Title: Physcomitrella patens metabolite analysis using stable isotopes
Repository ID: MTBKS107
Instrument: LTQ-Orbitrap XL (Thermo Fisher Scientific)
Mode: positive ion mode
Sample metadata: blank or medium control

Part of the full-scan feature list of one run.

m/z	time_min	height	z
446.311	26.35	3.4e3	-
540.338	26.35	3.3e3	-
197.154	26.35	3.2e3	-
129.543	26.39	7.3e3	-
101.096	26.39	5.5e3	-
145.122	26.39	4.2e3	-
476.322	26.39	3.4e3	-
448.273	26.43	1.3e4	1
245.988	26.43	6.5e3	-
260.089	26.43	4.2e3	-
512.307	26.43	4.2e3	-
367.193	26.43	3.6e3	-
156.966	26.43	3.0e3	-
300.253	26.43	3.0e3	-
578.195	26.43	3.0e3	-
183.988	26.48	4.3e3	-
468.280	26.52	3.6e3	-
187.959	26.52	2.9e3	-
190.995	26.56	3.8e3	-
110.522	26.60	5.9e3	-
289.043	26.65	6.6e3	-
184.003	26.65	6.3e3	-
183.988	26.65	5.4e3	-
578.173	26.65	4.3e3	-
384.259	26.65	3.6e3	-
578.092	26.65	3.1e3	-
342.227	26.65	2.8e3	-
578.183	26.69	4.8e3	-
578.133	26.69	4.7e3	-
101.071	26.69	3.9e3	-
186.930	26.69	3.4e3	-
223.059	26.73	3.3e3	-
262.201	26.73	3.0e3	-
524.343	26.73	2.9e3	-
510.291	26.73	2.9e3	-
396.259	26.77	3.0e3	-
388.317	26.82	5.9e3	-
550.358	26.82	3.3e3	-
320.170	26.82	3.2e3	-
196.085	26.82	3.1e3	-
442.265	26.86	8.3e3	-
326.254	26.90	5.7e3	-
299.149	26.90	3.9e3	-
225.112	26.90	3.1e3	-
110.008	26.90	2.9e3	-
216.159	26.94	1.3e4	-
261.217	26.94	9.2e3	-
223.068	26.99	5.1e3	-
400.233	26.99	2.9e3	-
368.264	27.07	4.9e3	-
188.625	27.07	4.2e3	-
280.162	27.07	3.7e3	-
188.629	27.07	3.5e3	-
188.635	27.07	3.5e3	-
188.627	27.07	3.4e3	-
205.086	27.07	3.4e3	-
197.154	27.07	3.0e3	-
173.117	27.11	4.0e3	-
188.634	27.11	3.7e3	-
188.634	27.11	3.7e3	-
307.194	27.11	3.4e3	-
188.632	27.11	3.4e3	-
188.625	27.11	3.4e3	-
578.248	27.11	2.8e3	-
252.223	27.15	1.3e4	-
304.175	27.15	1.3e4	-
133.086	27.15	1.2e4	-
145.122	27.15	1.1e4	-
188.627	27.15	3.7e3	-
139.075	27.15	3.7e3	-
188.630	27.15	3.6e3	-
358.259	27.15	3.3e3	-
188.627	27.15	3.3e3	-
578.260	27.15	3.1e3	-
407.283	27.15	3.0e3	-
110.522	27.27	7.1e3	-
376.039	27.27	3.7e3	-
317.215	27.27	3.6e3	-
548.307	27.27	2.8e3	-
578.433	27.32	2.9e3	-
183.988	27.36	4.2e3	-
130.522	27.36	3.3e3	-
302.160	27.36	3.0e3	-
199.097	27.36	2.8e3	-
353.214	27.40	4.3e3	-
187.959	27.40	3.5e3	-
190.995	27.40	3.2e3	-
860.272	27.40	3.2e3	-
229.143	27.44	1.1e4	-
333.210	27.44	5.8e3	-
223.067	27.44	5.6e3	-
578.318	27.44	4.2e3	-
287.149	27.44	3.8e3	-
283.225	27.44	3.6e3	-
295.227	27.44	3.3e3	-
151.112	27.44	3.3e3	-
201.976	27.44	3.2e3	-
271.227	27.44	3.2e3	-
259.190	27.44	3.2e3	-
435.278	27.44	3.0e3	-
